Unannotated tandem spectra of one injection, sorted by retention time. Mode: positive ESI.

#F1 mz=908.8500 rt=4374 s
strong (>30%): 606.6873 607.6666 608.6602 609.6792
medium (5-30%): 579.6666 580.6501 605.6816 634.7163 635.6906 891.9794

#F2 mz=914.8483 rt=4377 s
strong (>30%): 563.6193 897.9917
medium (5-30%): 615.7648 629.6584 631.6874 655.6873 657.7855 896.1129 897.1521
weak (<5%): 641.8152

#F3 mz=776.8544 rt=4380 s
strong (>30%): 759.9034
medium (5-30%): 370.3812 757.9531 759.0935

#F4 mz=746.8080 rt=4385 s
strong (>30%): 340.4080 605.6593 728.8662 729.8427
medium (5-30%): 184.0768 368.4151 547.4463 686.7446 687.7501 711.8237

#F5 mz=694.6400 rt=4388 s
strong (>30%): 300.3249 356.3874 357.3893
medium (5-30%): 106.8976 284.2815 338.3771 444.7894 487.3542 549.7115 675.7590

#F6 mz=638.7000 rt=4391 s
strong (>30%): 638.7072
medium (5-30%): 324.3614 325.3650 326.3682 352.3927 353.3961 354.3991 619.6931 620.6964
weak (<5%): 357.3907

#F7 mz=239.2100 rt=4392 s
strong (>30%): 182.1854 221.2012 222.1729
medium (5-30%): 124.1367 138.1320 139.1515 166.1690 167.1779 196.1379 197.0549

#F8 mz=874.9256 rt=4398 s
strong (>30%): 575.6808 840.0632 858.0328
medium (5-30%): 577.6968 601.7218 603.7292 801.0906 822.0657 857.0872

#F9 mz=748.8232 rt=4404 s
strong (>30%): 730.7938 731.8691
medium (5-30%): 397.8707 594.8894 607.6751 688.7009 689.8433 690.8289 703.0453 705.6506

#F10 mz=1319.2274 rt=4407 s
strong (>30%): 1260.4952 1302.5499
medium (5-30%): 708.6786 709.8888 737.9536 1232.6893 1258.7377 1261.5608 1262.6128 1284.6667

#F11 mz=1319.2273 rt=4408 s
strong (>30%): 1301.4633
medium (5-30%): 596.8374 678.7563 694.9883 706.7778 708.8771 1244.8108 1259.3977 1283.2671 1302.2587

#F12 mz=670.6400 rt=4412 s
strong (>30%): 370.3656 371.4130 553.7335 652.7135
medium (5-30%): 369.3313 483.9966 555.4090 611.1002 612.0883 653.7781

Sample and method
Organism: Homo sapiens
Mass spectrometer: LTQ Orbitrap Velos
Method: lipidomics, positive mode, LTQ Orbitrap Velos, HSS T3 column
Treatment: mock infection
Material: primary human airway epithelial cells
Extract: MPLEx chloroform/methanol, organic phase
Time: 12 h
Title: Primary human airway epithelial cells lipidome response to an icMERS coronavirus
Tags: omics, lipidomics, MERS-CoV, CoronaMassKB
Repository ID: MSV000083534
